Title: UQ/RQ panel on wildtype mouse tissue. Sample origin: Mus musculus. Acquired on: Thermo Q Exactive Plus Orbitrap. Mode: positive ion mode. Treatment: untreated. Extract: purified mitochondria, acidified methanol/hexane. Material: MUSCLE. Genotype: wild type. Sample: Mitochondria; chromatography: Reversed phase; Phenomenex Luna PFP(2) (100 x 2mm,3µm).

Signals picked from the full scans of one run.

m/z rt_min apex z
984.752 4.34 1.7e4 -
693.015 4.34 1.6e4 -
971.729 4.34 1.4e4 -
830.646 4.35 4.5e4 1
642.212 4.35 3.3e4 -
651.567 4.35 1.7e4 -
950.741 4.35 1.4e4 -
779.093 4.36 4.8e4 -
657.528 4.36 3.7e4 -
745.586 4.36 3.3e4 -
631.464 4.36 3.1e4 -
829.627 4.36 3.1e4 -
892.681 4.36 2.7e4 -
843.667 4.36 2.3e4 -
889.665 4.36 2.0e4 -
731.419 4.36 1.9e4 -
780.078 4.36 1.9e4 1
623.542 4.36 1.8e4 -
966.730 4.36 1.8e4 -
946.707 4.36 1.7e4 -
900.666 4.36 1.7e4 -
626.501 4.37 4.7e4 -
660.499 4.37 4.4e4 -
702.543 4.37 4.1e4 -
761.567 4.37 3.9e4 1
622.549 4.37 3.6e4 -
813.626 4.37 3.1e4 -
938.735 4.37 2.5e4 -
613.512 4.37 2.3e4 -
937.718 4.37 2.2e4 -
873.654 4.37 2.1e4 -
932.703 4.37 2.1e4 -
765.511 4.37 1.8e4 -
969.715 4.37 1.6e4 -
989.701 4.37 1.5e4 -
760.570 4.38 5.0e4 -
817.468 4.38 4.5e4 -
606.532 4.38 2.8e4 -
857.668 4.38 2.8e4 -
671.556 4.38 2.6e4 -
866.156 4.38 2.5e4 -
789.468 4.38 2.1e4 -
945.720 4.38 1.9e4 -
612.168 4.38 1.8e4 -
809.100 4.38 1.7e4 -
607.549 4.38 1.7e4 -
768.649 4.38 1.5e4 -
604.522 4.39 4.8e4 1
852.690 4.39 4.2e4 -
735.533 4.39 4.0e4 -
670.532 4.39 3.9e4 -
917.715 4.39 3.7e4 -
613.613 4.39 3.3e4 -
742.598 4.39 3.1e4 -
646.491 4.39 2.8e4 -
736.512 4.39 2.8e4 -
789.609 4.39 2.8e4 -
892.698 4.39 2.8e4 -
918.705 4.39 2.6e4 -
609.415 4.39 2.6e4 -
757.466 4.39 2.5e4 -
871.699 4.39 2.4e4 -
887.666 4.39 2.4e4 -
854.692 4.39 2.2e4 -
929.696 4.39 2.1e4 -
734.420 4.39 2.0e4 -
907.658 4.39 1.9e4 -
666.453 4.39 1.5e4 -
649.539 4.39 1.3e4 -
894.173 4.40 4.9e4 -
701.557 4.40 3.5e4 -
775.585 4.40 3.5e4 -
913.717 4.40 2.6e4 -
713.572 4.40 2.6e4 -
844.636 4.40 2.4e4 -
695.594 4.40 2.2e4 -
915.681 4.40 1.9e4 -
805.610 4.40 1.7e4 -
636.568 4.41 4.7e4 1
714.451 4.41 4.6e4 -
676.531 4.41 3.1e4 -
829.613 4.41 2.9e4 -
924.752 4.41 2.6e4 -
711.561 4.41 2.1e4 -
651.577 4.41 1.5e4 -
696.600 4.42 2.9e4 -
812.658 4.42 2.6e4 -
699.043 4.42 1.8e4 -
851.712 4.42 1.5e4 -
734.062 4.42 1.2e4 -
824.660 4.43 4.8e4 1
685.552 4.43 4.1e4 -
652.565 4.43 3.9e4 -
771.627 4.43 3.7e4 -
923.197 4.43 2.8e4 -
850.687 4.43 2.7e4 -
620.533 4.43 2.6e4 -
952.756 4.43 2.5e4 -
784.640 4.43 2.4e4 -
964.733 4.43 2.4e4 -
